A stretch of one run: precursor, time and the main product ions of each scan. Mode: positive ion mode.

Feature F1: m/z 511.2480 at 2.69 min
91.060, 44 | 117.075, 51 | 217.128, 60 | 241.091, 49 | 363.205, 178 | 364.206, 45 | 407.231, 999 | 408.233, 217

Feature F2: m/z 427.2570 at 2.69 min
91.059, 49 | 149.065, 43 | 184.947, 101 | 212.122, 46 | 246.169, 43 | 252.965, 59 | 253.965, 44 | 264.993, 98 | 311.304, 999 | 315.211, 58 | 321.071, 64 | 347.830, 51 | 427.254, 164

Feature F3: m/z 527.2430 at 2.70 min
91.062, 85 | 105.076, 208 | 115.061, 108 | 127.004, 78 | 132.089, 90 | 162.104, 136 | 217.121, 118 | 229.090, 705 | 247.104, 175 | 271.109, 108 | 284.147, 124 | 317.110, 107 | 328.176, 329 | 361.224, 178 | 379.198, 378 | 397.212, 128 | 405.220, 395 | 406.210, 162 | 423.225, 999 | 424.231, 330 | 424.253, 88 | 441.236, 193 | 442.232, 80 | 467.260, 114 | 483.251, 136 | 509.232, 234 | 510.233, 85 | 527.248, 94

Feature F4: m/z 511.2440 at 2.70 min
145.106, 41 | 169.110, 40 | 363.207, 135 | 407.232, 999 | 408.235, 228 | 409.234, 61

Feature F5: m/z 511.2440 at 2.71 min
91.060, 54 | 105.073, 52 | 117.076, 85 | 129.073, 45 | 363.204, 117 | 364.207, 55 | 389.223, 44 | 407.233, 999 | 408.234, 279

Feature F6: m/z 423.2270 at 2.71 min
95.092, 175 | 105.072, 322 | 110.077, 370 | 156.090, 82 | 157.105, 93 | 168.140, 93 | 180.093, 84 | 185.120, 89 | 210.033, 91 | 210.140, 109 | 213.092, 89 | 213.108, 92 | 229.098, 88 | 233.121, 188 | 234.126, 89 | 241.136, 117 | 252.970, 238 | 257.130, 91 | 259.103, 756 | 264.992, 172 | 270.975, 86 | 273.114, 273 | 287.973, 305 | 304.107, 128 | 321.066, 263 | 330.125, 95 | 407.251, 84 | 423.229, 999

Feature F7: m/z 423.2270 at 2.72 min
91.057, 53 | 95.091, 80 | 110.075, 47 | 175.076, 47 | 193.999, 41 | 215.114, 51 | 233.117, 155 | 252.967, 47 | 254.179, 49 | 257.122, 120 | 258.129, 45 | 259.101, 999 | 260.100, 82 | 264.987, 73 | 273.125, 104 | 281.125, 64 | 283.184, 50 | 319.242, 86 | 321.059, 81 | 419.126, 47 | 423.229, 775

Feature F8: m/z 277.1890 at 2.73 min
91.059, 78 | 105.074, 81 | 107.055, 60 | 123.048, 85 | 129.075, 57 | 131.091, 74 | 132.910, 119 | 133.105, 50 | 133.916, 153 | 135.088, 73 | 149.912, 102 | 150.923, 65 | 163.080, 101 | 179.113, 999 | 180.120, 81 | 189.135, 44 | 217.167, 93 | 219.148, 134 | 235.179, 895 | 236.177, 188

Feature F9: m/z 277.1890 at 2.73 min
91.057, 49 | 105.075, 40 | 115.058, 47 | 123.049, 92 | 129.076, 55 | 131.089, 51 | 132.911, 44 | 133.916, 94 | 149.912, 52 | 159.088, 51 | 163.080, 95 | 179.113, 999 | 180.117, 111 | 217.168, 146 | 219.143, 138 | 235.178, 985 | 236.180, 120

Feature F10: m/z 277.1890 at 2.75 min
91.058, 42 | 105.075, 51 | 107.053, 53 | 115.058, 50 | 123.049, 100 | 128.067, 47 | 129.076, 48 | 131.091, 58 | 132.909, 63 | 133.917, 58 | 135.087, 49 | 149.912, 41 | 159.087, 49 | 163.083, 49 | 179.112, 999 | 180.117, 88 | 217.166, 109 | 219.144, 100 | 235.177, 908 | 236.181, 117

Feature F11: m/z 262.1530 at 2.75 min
146.100, 61 | 186.098, 131 | 187.105, 169 | 203.138, 165 | 206.087, 41 | 232.106, 143 | 246.121, 999 | 247.127, 318 | 262.153, 273

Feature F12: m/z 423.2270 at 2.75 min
147.047, 60 | 257.122, 55 | 259.102, 999 | 260.101, 74 | 423.225, 842

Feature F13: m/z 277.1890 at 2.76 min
91.059, 59 | 107.055, 45 | 123.049, 78 | 129.074, 50 | 131.091, 81 | 132.908, 46 | 133.918, 100 | 149.909, 62 | 163.082, 54 | 179.113, 999 | 180.117, 77 | 217.167, 69 | 219.145, 149 | 235.178, 979 | 236.181, 155

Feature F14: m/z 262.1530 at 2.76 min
146.102, 55 | 186.098, 117 | 187.106, 156 | 203.137, 129 | 232.105, 139 | 246.121, 999 | 247.127, 319 | 262.152, 256

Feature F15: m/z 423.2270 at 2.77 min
257.123, 48 | 259.102, 999 | 260.105, 136 | 423.227, 821

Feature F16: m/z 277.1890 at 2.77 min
91.060, 43 | 105.074, 41 | 115.058, 43 | 123.049, 80 | 128.066, 47 | 129.075, 74 | 131.089, 67 | 132.910, 58 | 133.916, 98 | 135.085, 51 | 145.108, 44 | 149.914, 55 | 150.923, 50 | 159.085, 49 | 163.081, 101 | 179.113, 877 | 180.119, 84 | 217.167, 101 | 219.144, 73 | 235.178, 999 | 236.181, 75

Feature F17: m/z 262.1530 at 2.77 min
186.098, 117 | 187.106, 153 | 188.111, 48 | 203.138, 146 | 206.089, 44 | 232.105, 94 | 246.120, 999 | 247.127, 291 | 262.153, 286

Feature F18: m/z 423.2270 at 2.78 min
243.110, 40 | 257.128, 50 | 259.103, 999 | 260.111, 129 | 423.227, 831

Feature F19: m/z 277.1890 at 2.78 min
91.059, 107 | 116.067, 62 | 117.074, 48 | 123.048, 102 | 129.074, 134 | 131.092, 101 | 132.908, 79 | 133.068, 42 | 133.917, 124 | 149.912, 88 | 150.918, 73 | 161.099, 42 | 163.083, 66 | 167.921, 59 | 173.063, 44 | 179.113, 973 | 180.118, 133 | 217.167, 131 | 219.147, 108 | 235.177, 999 | 236.181, 157

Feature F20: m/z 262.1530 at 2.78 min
146.102, 49 | 172.083, 43 | 186.098, 162 | 187.105, 162 | 188.111, 46 | 203.138, 167 | 205.082, 40 | 206.089, 51 | 232.103, 124 | 246.121, 999 | 247.127, 338 | 262.152, 285

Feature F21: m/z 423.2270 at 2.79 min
147.051, 48 | 175.078, 47 | 241.091, 48 | 257.118, 49 | 259.102, 999 | 260.106, 117 | 299.172, 47 | 423.225, 933

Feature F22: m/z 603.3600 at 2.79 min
204.108, 88 | 288.166, 301 | 289.166, 58 | 330.178, 87 | 378.253, 48 | 380.231, 999 | 381.230, 197 | 511.288, 110 | 585.346, 42 | 603.360, 139

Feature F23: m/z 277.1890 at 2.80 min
105.075, 93 | 107.053, 72 | 115.060, 70 | 117.074, 75 | 123.048, 88 | 128.066, 76 | 131.053, 76 | 131.091, 72 | 132.910, 293 | 133.917, 342 | 135.048, 71 | 135.086, 117 | 141.076, 77 | 149.914, 237 | 150.921, 205 | 151.930, 80 | 156.101, 63 | 157.105, 61 | 163.084, 96 | 167.926, 77 | 168.931, 89 | 179.114, 999 | 201.141, 73 | 203.087, 76 | 217.163, 199 | 219.144, 135 | 235.176, 777 | 236.179, 101

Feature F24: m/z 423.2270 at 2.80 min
243.112, 62 | 257.119, 81 | 259.103, 999 | 260.109, 140 | 311.165, 46 | 423.227, 846

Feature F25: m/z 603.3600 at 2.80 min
204.105, 108 | 288.168, 294 | 330.177, 55 | 378.249, 56 | 380.232, 999 | 381.234, 174 | 422.249, 43 | 511.294, 85 | 603.357, 124

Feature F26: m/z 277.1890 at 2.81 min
91.059, 129 | 105.076, 110 | 107.055, 86 | 115.059, 120 | 116.070, 88 | 123.049, 140 | 129.075, 76 | 131.087, 100 | 132.910, 589 | 133.916, 849 | 143.092, 90 | 149.914, 388 | 150.921, 401 | 151.930, 468 | 154.911, 112 | 157.107, 67 | 165.077, 68 | 167.926, 197 | 168.933, 148 | 178.082, 97 | 179.112, 999 | 184.124, 58 | 191.087, 67 | 198.939, 134 | 217.165, 64 | 219.143, 159 | 235.176, 526 | 236.179, 152

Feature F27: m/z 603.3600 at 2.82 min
204.107, 103 | 288.167, 318 | 289.169, 54 | 330.178, 66 | 380.231, 999 | 381.234, 170 | 511.291, 100 | 585.350, 53 | 603.359, 128

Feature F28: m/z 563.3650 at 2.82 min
91.058, 433 | 94.069, 315 | 105.074, 572 | 117.074, 396 | 119.090, 449 | 121.069, 383 | 128.066, 428 | 129.075, 375 | 131.091, 431 | 136.118, 393 | 143.092, 851 | 145.106, 691 | 155.092, 324 | 157.107, 434 | 160.082, 421 | 169.107, 393 | 171.124, 313 | 174.097, 574 | 180.101, 356 | 181.107, 678 | 182.121, 999 | 183.122, 400 | 194.114, 326 | 195.124, 355 | 209.140, 578 | 223.155, 651 | 233.137, 318 | 251.152, 602

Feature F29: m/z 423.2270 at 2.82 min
119.051, 43 | 145.101, 42 | 147.046, 49 | 147.091, 54 | 181.005, 58 | 215.074, 50 | 215.112, 54 | 259.102, 999 | 260.105, 85 | 273.121, 43 | 275.143, 63 | 312.180, 51 | 321.065, 53 | 423.228, 621

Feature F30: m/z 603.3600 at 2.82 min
204.107, 113 | 288.166, 325 | 289.170, 76 | 330.177, 57 | 378.253, 60 | 380.232, 999 | 381.235, 199 | 511.294, 117 | 585.348, 55 | 603.358, 140

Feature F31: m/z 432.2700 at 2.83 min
91.057, 799 | 105.076, 434 | 108.082, 303 | 115.057, 291 | 119.092, 348 | 122.065, 328 | 128.066, 577 | 129.077, 501 | 131.090, 357 | 142.083, 500 | 157.104, 999 | 160.084, 314 | 162.098, 385 | 165.075, 342 | 166.083, 568 | 174.099, 271 | 180.096, 963 | 181.109, 405 | 186.098, 280 | 192.099, 325 | 193.104, 425 | 194.117, 320 | 197.105, 465 | 198.103, 308 | 209.139, 581 | 211.110, 290 | 212.113, 280 | 276.149, 305

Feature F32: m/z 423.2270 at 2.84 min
91.056, 70 | 98.064, 52 | 130.077, 48 | 133.106, 38 | 154.087, 49 | 157.110, 43 | 167.066, 43 | 189.095, 46 | 195.009, 42 | 203.115, 36 | 243.103, 62 | 252.978, 56 | 259.104, 899 | 260.107, 205 | 291.005, 43 | 292.011, 125 | 305.224, 39 | 321.063, 74 | 346.061, 52 | 347.839, 79 | 388.106, 202 | 405.215, 84 | 423.228, 999

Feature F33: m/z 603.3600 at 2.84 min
204.108, 103 | 288.167, 329 | 330.177, 93 | 378.250, 44 | 380.232, 999 | 381.237, 216 | 511.293, 120 | 603.359, 162

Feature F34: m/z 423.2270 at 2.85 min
91.061, 57 | 93.079, 55 | 119.045, 157 | 145.101, 57 | 147.047, 83 | 163.045, 111 | 163.081, 57 | 167.093, 71 | 171.103, 138 | 204.085, 84 | 204.108, 73 | 215.113, 98 | 219.012, 69 | 229.096, 58 | 238.040, 55 | 238.982, 110 | 259.103, 999 | 260.104, 131 | 275.133, 183 | 291.001, 191 | 292.006, 56 | 292.994, 127 | 298.174, 83 | 304.023, 60 | 321.078, 64 | 388.111, 270 | 405.214, 54 | 423.225, 974

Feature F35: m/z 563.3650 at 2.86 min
91.059, 517 | 94.070, 398 | 105.075, 551 | 117.074, 310 | 119.090, 453 | 122.067, 393 | 128.068, 332 | 129.074, 488 | 131.091, 588 | 136.117, 483 | 142.082, 336 | 143.092, 632 | 145.107, 713 | 157.105, 461 | 160.081, 433 | 162.099, 332 | 171.123, 308 | 174.097, 511 | 181.107, 705 | 182.122, 999 | 183.122, 315 | 186.099, 337 | 194.113, 340 | 195.126, 295 | 209.139, 552 | 212.114, 318 | 223.154, 506 | 251.150, 485

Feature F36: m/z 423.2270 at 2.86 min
72.082, 96 | 145.066, 87 | 147.046, 238 | 156.088, 129 | 167.997, 137 | 170.048, 77 | 221.997, 96 | 226.128, 92 | 252.152, 90 | 257.122, 79 | 259.103, 999 | 260.108, 304 | 262.149, 87 | 263.200, 158 | 275.133, 277 | 280.165, 87 | 291.002, 115 | 298.161, 94 | 304.013, 129 | 306.027, 104 | 345.988, 77 | 347.831, 210 | 362.089, 123 | 388.115, 158 | 388.152, 160 | 389.120, 265 | 390.097, 119 | 423.222, 936

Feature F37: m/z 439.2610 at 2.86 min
78.044, 79 | 93.071, 59 | 112.081, 84 | 117.065, 73 | 120.047, 56 | 121.066, 50 | 133.106, 59 | 147.050, 49 | 149.063, 247 | 163.083, 104 | 179.088, 53 | 231.108, 58 | 231.158, 70 | 232.042, 60 | 236.251, 84 | 241.090, 61 | 245.129, 210 | 246.133, 49 | 250.110, 83 | 255.102, 56 | 259.105, 993 | 259.141, 108 | 278.153, 84 | 328.205, 64 | 421.248, 93 | 421.280, 55 | 422.493, 65 | 439.262, 999

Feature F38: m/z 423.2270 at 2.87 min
116.115, 98 | 117.074, 122 | 129.070, 127 | 131.081, 124 | 136.086, 227 | 141.114, 96 | 149.062, 287 | 153.043, 96 | 165.075, 110 | 171.118, 158 | 181.098, 108 | 199.148, 139 | 219.013, 124 | 224.109, 134 | 243.099, 122 | 259.109, 579 | 260.102, 167 | 265.009, 175 | 275.139, 110 | 285.161, 265 | 291.000, 229 | 301.174, 100 | 304.021, 242 | 327.165, 189 | 362.240, 167 | 388.104, 311 | 389.071, 344 | 423.228, 999

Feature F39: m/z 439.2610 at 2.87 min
109.035, 44 | 137.078, 60 | 149.062, 59 | 150.071, 53 | 163.041, 82 | 177.091, 109 | 204.101, 82 | 237.020, 60 | 241.096, 70 | 245.113, 41 | 246.136, 71 | 247.101, 83 | 250.107, 73 | 259.103, 944 | 260.114, 40 | 327.212, 44 | 339.272, 41 | 352.825, 53 | 377.258, 40 | 421.258, 79 | 422.255, 38 | 439.259, 999

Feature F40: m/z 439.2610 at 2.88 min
143.094, 44 | 147.045, 40 | 149.063, 87 | 163.044, 82 | 198.147, 70 | 231.150, 41 | 245.128, 129 | 259.103, 999 | 260.103, 93 | 299.177, 68 | 327.204, 48 | 367.317, 53 | 421.245, 163 | 439.260, 902

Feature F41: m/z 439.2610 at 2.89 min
134.035, 41 | 149.065, 145 | 163.087, 31 | 213.099, 56 | 217.128, 37 | 231.147, 47 | 241.092, 33 | 245.124, 80 | 259.105, 751 | 260.105, 155 | 260.146, 87 | 327.203, 41 | 344.728, 74 | 403.239, 64 | 421.256, 53 | 422.244, 57 | 439.261, 999

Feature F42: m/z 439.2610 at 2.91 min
91.058, 32 | 112.084, 32 | 115.057, 29 | 132.045, 29 | 135.042, 36 | 149.063, 96 | 163.044, 52 | 163.080, 57 | 173.104, 44 | 180.092, 54 | 213.095, 35 | 226.208, 32 | 227.181, 34 | 232.114, 31 | 241.095, 28 | 241.150, 43 | 245.128, 92 | 259.102, 590 | 259.137, 99 | 260.104, 144 | 271.245, 48 | 330.191, 38 | 377.245, 42 | 403.240, 109 | 421.239, 51 | 421.261, 69 | 422.234, 159 | 439.258, 999

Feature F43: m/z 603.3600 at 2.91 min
110.074, 105 | 204.107, 118 | 235.120, 42 | 288.165, 367 | 330.181, 47 | 380.232, 999 | 381.232, 136 | 382.246, 90 | 422.245, 73 | 511.291, 115 | 603.358, 176

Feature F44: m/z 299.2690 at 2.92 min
67.058, 132 | 71.090, 220 | 77.043, 85 | 79.056, 138 | 81.075, 507 | 83.089, 148 | 85.105, 78 | 93.072, 269 | 95.091, 999 | 96.087, 174 | 107.091, 106 | 109.105, 329 | 120.130, 90 | 125.029, 188 | 127.052, 119 | 128.066, 73 | 147.084, 83 | 166.090, 92 | 171.088, 154 | 172.080, 160 | 172.094, 78 | 181.093, 150 | 186.101, 552 | 187.108, 475 | 188.110, 80 | 200.114, 291 | 244.108, 90 | 269.112, 172

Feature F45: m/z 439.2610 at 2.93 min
102.095, 147 | 109.103, 71 | 119.077, 71 | 141.983, 84 | 146.065, 60 | 149.063, 177 | 163.041, 127 | 167.094, 77 | 195.059, 70 | 197.095, 107 | 205.087, 71 | 245.121, 139 | 246.128, 99 | 247.110, 59 | 252.064, 73 | 258.175, 62 | 259.103, 880 | 260.108, 68 | 260.121, 70 | 260.146, 147 | 260.739, 59 | 275.094, 94 | 283.206, 85 | 327.200, 94 | 328.205, 65 | 421.254, 156 | 422.255, 62 | 439.259, 999

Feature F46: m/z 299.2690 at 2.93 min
67.056, 61 | 77.044, 84 | 79.060, 123 | 81.074, 374 | 82.078, 126 | 83.089, 82 | 85.101, 212 | 89.068, 72 | 91.060, 77 | 95.091, 578 | 105.075, 59 | 109.106, 420 | 123.131, 67 | 141.025, 63 | 145.112, 85 | 157.075, 87 | 172.089, 185 | 173.089, 185 | 180.069, 107 | 181.084, 110 | 185.096, 86 | 186.094, 999 | 187.106, 508 | 200.117, 130 | 230.094, 59 | 254.107, 107 | 255.117, 60 | 269.117, 93

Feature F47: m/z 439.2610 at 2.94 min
79.055, 87 | 91.061, 82 | 107.049, 75 | 116.022, 89 | 124.075, 68 | 126.094, 136 | 130.080, 68 | 142.986, 73 | 146.106, 97 | 149.129, 202 | 167.148, 92 | 168.089, 164 | 181.001, 64 | 231.103, 87 | 231.142, 63 | 232.107, 59 | 241.139, 59 | 254.082, 70 | 259.103, 999 | 260.113, 357 | 307.177, 59 | 321.154, 66 | 358.813, 78 | 367.310, 66 | 378.193, 82 | 421.244, 120 | 422.244, 77 | 439.258, 828

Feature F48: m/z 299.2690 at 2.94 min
67.060, 147 | 79.057, 258 | 81.073, 778 | 83.091, 133 | 85.105, 85 | 93.073, 151 | 95.088, 494 | 96.091, 130 | 99.018, 133 | 103.064, 129 | 109.103, 111 | 117.071, 95 | 123.122, 115 | 124.060, 106 | 139.043, 132 | 143.082, 100 | 155.090, 123 | 169.109, 97 | 172.083, 421 | 173.090, 581 | 186.097, 999 | 187.106, 839 | 188.117, 190 | 200.113, 448 | 212.108, 100 | 213.067, 111 | 243.115, 100 | 255.110, 115

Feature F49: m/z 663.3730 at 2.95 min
107.054, 30 | 135.086, 189 | 136.089, 49 | 209.125, 37 | 210.130, 15 | 326.196, 8 | 365.118, 59 | 421.146, 20 | 501.318, 35 | 663.376, 999

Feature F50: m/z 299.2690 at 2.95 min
69.076, 87 | 81.074, 305 | 83.094, 135 | 89.066, 99 | 91.056, 180 | 95.088, 250 | 107.094, 108 | 108.088, 117 | 109.071, 101 | 109.109, 82 | 117.082, 91 | 121.032, 115 | 125.032, 96 | 128.066, 120 | 129.076, 85 | 139.048, 84 | 172.082, 345 | 179.097, 94 | 181.093, 85 | 185.088, 261 | 186.100, 999 | 187.106, 924 | 200.116, 472 | 213.121, 180 | 244.102, 171 | 254.101, 122 | 255.109, 302 | 256.126, 91

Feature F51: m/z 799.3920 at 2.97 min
135.088, 5 | 799.389, 999
